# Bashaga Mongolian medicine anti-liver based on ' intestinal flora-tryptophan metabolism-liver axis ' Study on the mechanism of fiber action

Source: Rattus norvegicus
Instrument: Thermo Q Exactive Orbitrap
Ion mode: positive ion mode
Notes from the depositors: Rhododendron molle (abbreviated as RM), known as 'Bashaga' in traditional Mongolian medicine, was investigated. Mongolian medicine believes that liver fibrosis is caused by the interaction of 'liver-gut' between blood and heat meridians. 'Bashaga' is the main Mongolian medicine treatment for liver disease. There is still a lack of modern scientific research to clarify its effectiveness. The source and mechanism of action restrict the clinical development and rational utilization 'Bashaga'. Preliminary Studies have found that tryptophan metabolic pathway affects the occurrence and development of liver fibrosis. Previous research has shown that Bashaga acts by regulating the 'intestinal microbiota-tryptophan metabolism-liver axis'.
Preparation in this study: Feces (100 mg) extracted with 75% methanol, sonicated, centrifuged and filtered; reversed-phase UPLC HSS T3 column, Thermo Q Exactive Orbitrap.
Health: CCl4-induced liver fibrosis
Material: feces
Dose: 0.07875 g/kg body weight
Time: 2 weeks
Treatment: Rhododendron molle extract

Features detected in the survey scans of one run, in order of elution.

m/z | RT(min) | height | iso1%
481.2928 | 8.59 | 2.9e5 | -
269.2476 | 8.59 | 2.5e5 | -
431.3139 | 8.59 | 2.3e5 | -
367.2633 | 8.59 | 1.9e5 | -
108.0232 | 8.59 | 1.9e5 | -
311.2580 | 8.62 | 2.0e6 | 21
391.3207 | 8.62 | 1.3e6 | -
568.4272 | 8.62 | 8.2e5 | -
542.3899 | 8.62 | 7.9e5 | -
469.2929 | 8.62 | 5.7e5 | -
265.2525 | 8.62 | 4.1e5 | -
375.2895 | 8.62 | 3.7e5 | -
443.3160 | 8.62 | 2.9e5 | -
384.3834 | 8.62 | 2.8e5 | -
365.1361 | 8.62 | 2.3e5 | -
163.0754 | 8.62 | 2.2e5 | -
385.3098 | 8.62 | 1.9e5 | -
484.3422 | 8.66 | 1.5e6 | -
453.3186 | 8.66 | 1.4e6 | -
499.3764 | 8.66 | 6.9e5 | 31
335.2193 | 8.66 | 3.3e5 | -
427.2818 | 8.70 | 1.3e6 | -
371.2949 | 8.70 | 1.2e6 | -
405.3000 | 8.70 | 1.1e6 | -
498.3637 | 8.70 | 9.8e5 | -
510.3551 | 8.70 | 9.3e5 | -
391.3358 | 8.70 | 6.7e5 | -
456.4047 | 8.70 | 4.1e5 | -
245.1900 | 8.70 | 3.8e5 | -
209.0960 | 8.70 | 3.4e5 | -
146.0601 | 8.70 | 3.2e5 | -
649.4644 | 8.70 | 3.1e5 | -
331.2630 | 8.73 | 2.8e5 | -
192.0656 | 8.73 | 2.2e5 | -
374.2250 | 8.77 | 1.7e6 | 48
454.3374 | 8.77 | 1.0e6 | -
369.2789 | 8.77 | 6.8e5 | -
209.1900 | 8.77 | 6.4e5 | -
774.4835 | 8.77 | 6.4e5 | 53
508.3761 | 8.77 | 3.0e5 | -
285.2575 | 8.77 | 1.8e5 | -
497.3229 | 8.77 | 1.6e5 | -
401.3050 | 8.80 | 1.9e6 | -
421.3464 | 8.80 | 7.5e5 | 37
349.2349 | 8.80 | 5.5e5 | -
747.4419 | 8.80 | 5.2e5 | 48
407.3308 | 8.80 | 4.2e5 | -
387.2890 | 8.80 | 4.0e5 | -
760.5039 | 8.80 | 2.6e5 | -
423.3256 | 8.84 | 2.1e6 | 37
351.2893 | 8.84 | 1.5e6 | -
195.1745 | 8.84 | 1.5e6 | -
361.2737 | 8.84 | 1.3e6 | -
319.2245 | 8.84 | 9.5e5 | -
239.2369 | 8.84 | 5.1e5 | -
247.1692 | 8.84 | 4.6e5 | -
399.2718 | 8.84 | 4.1e5 | -
333.2788 | 8.84 | 3.4e5 | -
415.2664 | 8.84 | 2.7e5 | -
405.3148 | 8.84 | 2.0e5 | -
844.4885 | 8.84 | 1.9e5 | -
251.1641 | 8.84 | 1.9e5 | -
136.0216 | 8.84 | 1.6e5 | -
409.3311 | 8.88 | 2.3e6 | -
427.3893 | 8.88 | 1.9e6 | 33
410.3114 | 8.88 | 1.2e6 | -
451.3536 | 8.88 | 6.9e5 | -
359.2580 | 8.88 | 6.2e5 | -
398.2426 | 8.88 | 6.1e5 | -
391.3206 | 8.88 | 5.2e5 | -
376.2596 | 8.88 | 4.2e5 | -
569.4311 | 8.88 | 3.9e5 | -
415.2831 | 8.88 | 2.2e5 | -
253.0971 | 8.88 | 2.1e5 | -
142.9841 | 8.88 | 2.0e5 | -
130.1552 | 8.88 | 1.7e5 | -
558.3843 | 8.88 | 1.6e5 | -
455.3520 | 8.91 | 8.0e5 | 34
382.3315 | 8.91 | 7.0e5 | -
412.4149 | 8.91 | 6.9e5 | -
433.3314 | 8.91 | 5.8e5 | -
381.3151 | 8.91 | 5.4e5 | -
330.3001 | 8.91 | 5.0e5 | -
499.3395 | 8.91 | 3.8e5 | -
309.2423 | 8.91 | 3.7e5 | -
324.3261 | 8.91 | 3.2e5 | -
377.2666 | 8.91 | 3.0e5 | -
130.1541 | 8.91 | 2.4e5 | -
151.0754 | 8.91 | 2.3e5 | -
205.1224 | 8.91 | 1.6e5 | -
296.2585 | 8.95 | 1.7e6 | -
313.2737 | 8.95 | 1.4e6 | -
515.3190 | 8.95 | 1.4e6 | -
363.2894 | 8.95 | 1.2e6 | -
345.2040 | 8.95 | 9.9e5 | 47
456.2753 | 8.95 | 8.9e5 | -
366.2850 | 8.95 | 8.8e5 | -
305.2474 | 8.95 | 8.3e5 | -
775.4372 | 8.95 | 6.9e5 | 52
331.2843 | 8.95 | 5.8e5 | -
401.2683 | 8.95 | 5.4e5 | -
457.3673 | 8.95 | 5.2e5 | 33
323.2580 | 8.95 | 5.0e5 | -
410.3863 | 8.95 | 4.1e5 | -
395.2404 | 8.95 | 3.9e5 | -
191.1066 | 8.95 | 2.4e5 | -
298.2741 | 8.95 | 2.1e5 | -
385.3830 | 8.95 | 1.9e5 | -
445.3679 | 8.99 | 1.1e6 | -
286.2740 | 8.99 | 1.1e6 | -
412.3656 | 8.99 | 7.5e5 | -
480.3348 | 8.99 | 7.2e5 | -
502.3463 | 8.99 | 5.7e5 | 24
112.5200 | 8.99 | 5.4e5 | -
406.2950 | 8.99 | 5.4e5 | -
398.3989 | 8.99 | 3.5e5 | -
284.9108 | 8.99 | 3.1e5 | -
201.9758 | 8.99 | 2.7e5 | -
229.1950 | 8.99 | 2.5e5 | -
111.0444 | 8.99 | 2.5e5 | -
140.9855 | 8.99 | 1.8e5 | -
132.1658 | 8.99 | 1.7e5 | -
512.7908 | 8.99 | 1.6e5 | -
190.0500 | 9.02 | 2.4e6 | -
121.0287 | 9.02 | 1.2e6 | -
490.4255 | 9.02 | 9.5e5 | -
212.1434 | 9.02 | 8.0e5 | -
301.1408 | 9.02 | 7.7e5 | -
233.1899 | 9.02 | 3.9e5 | -
140.9957 | 9.02 | 3.4e5 | -
307.2631 | 9.02 | 2.6e5 | -
200.2499 | 9.02 | 2.5e5 | -
432.3143 | 9.06 | 1.8e6 | -
414.3578 | 9.06 | 4.3e5 | -
171.1380 | 9.09 | 2.5e6 | -
153.1275 | 9.09 | 2.4e6 | -
411.3622 | 9.09 | 2.4e6 | -
167.1431 | 9.09 | 2.2e6 | -
344.2795 | 9.09 | 1.9e6 | -
139.1118 | 9.09 | 1.7e6 | -
157.1224 | 9.09 | 1.7e6 | -
143.1068 | 9.09 | 1.5e6 | -
301.2736 | 9.09 | 1.3e6 | -
125.0963 | 9.09 | 1.0e6 | -
129.0912 | 9.09 | 9.7e5 | -
123.1171 | 9.09 | 9.2e5 | -
137.1326 | 9.09 | 7.3e5 | -
429.3738 | 9.09 | 6.4e5 | 31
300.2533 | 9.09 | 5.8e5 | -
267.2680 | 9.09 | 4.8e5 | -
255.2318 | 9.09 | 4.3e5 | -
316.2846 | 9.09 | 4.0e5 | -
251.2004 | 9.09 | 3.6e5 | -
630.4785 | 9.09 | 3.1e5 | -
461.3627 | 9.09 | 2.8e5 | -
125.1327 | 9.09 | 2.6e5 | -
395.2762 | 9.09 | 2.6e5 | -
479.2774 | 9.09 | 2.0e5 | -
670.3633 | 9.09 | 1.8e5 | -
249.1848 | 9.13 | 1.8e6 | -
337.2847 | 9.13 | 1.6e6 | -
263.2006 | 9.13 | 1.5e6 | -
205.1951 | 9.13 | 1.4e6 | 18
515.2783 | 9.13 | 1.2e6 | -
195.1382 | 9.13 | 1.1e6 | -
223.1694 | 9.13 | 9.7e5 | -
205.1588 | 9.13 | 8.4e5 | -
149.0962 | 9.13 | 8.4e5 | -
245.2263 | 9.13 | 8.2e5 | -
647.4486 | 9.13 | 7.7e5 | -
380.2471 | 9.13 | 7.5e5 | -
187.1483 | 9.13 | 7.0e5 | -
688.4834 | 9.13 | 6.6e5 | -
217.1952 | 9.13 | 6.0e5 | -
303.2318 | 9.13 | 5.2e5 | -
649.4647 | 9.13 | 5.0e5 | -
231.2108 | 9.13 | 4.6e5 | -
259.2058 | 9.13 | 4.4e5 | -
503.3341 | 9.13 | 4.3e5 | -
151.1119 | 9.13 | 3.6e5 | -
529.3497 | 9.13 | 3.2e5 | -
447.2904 | 9.13 | 3.0e5 | 83
289.2161 | 9.13 | 2.7e5 | -
130.1539 | 9.13 | 2.7e5 | -
517.3886 | 9.13 | 2.5e5 | -
174.1490 | 9.13 | 2.4e5 | -
470.2748 | 9.13 | 2.3e5 | -
431.3521 | 9.13 | 2.3e5 | -
505.3506 | 9.13 | 2.1e5 | -
459.3095 | 9.13 | 2.1e5 | -
511.3396 | 9.13 | 2.0e5 | -
226.0120 | 9.13 | 1.9e5 | -
403.2459 | 9.17 | 2.3e6 | 45
464.3461 | 9.17 | 1.7e6 | -
393.3149 | 9.17 | 1.0e6 | -
285.2423 | 9.17 | 6.6e5 | -
513.3551 | 9.17 | 5.8e5 | 39
228.2323 | 9.17 | 4.6e5 | -
805.4835 | 9.17 | 3.6e5 | -
827.4648 | 9.17 | 2.2e5 | -
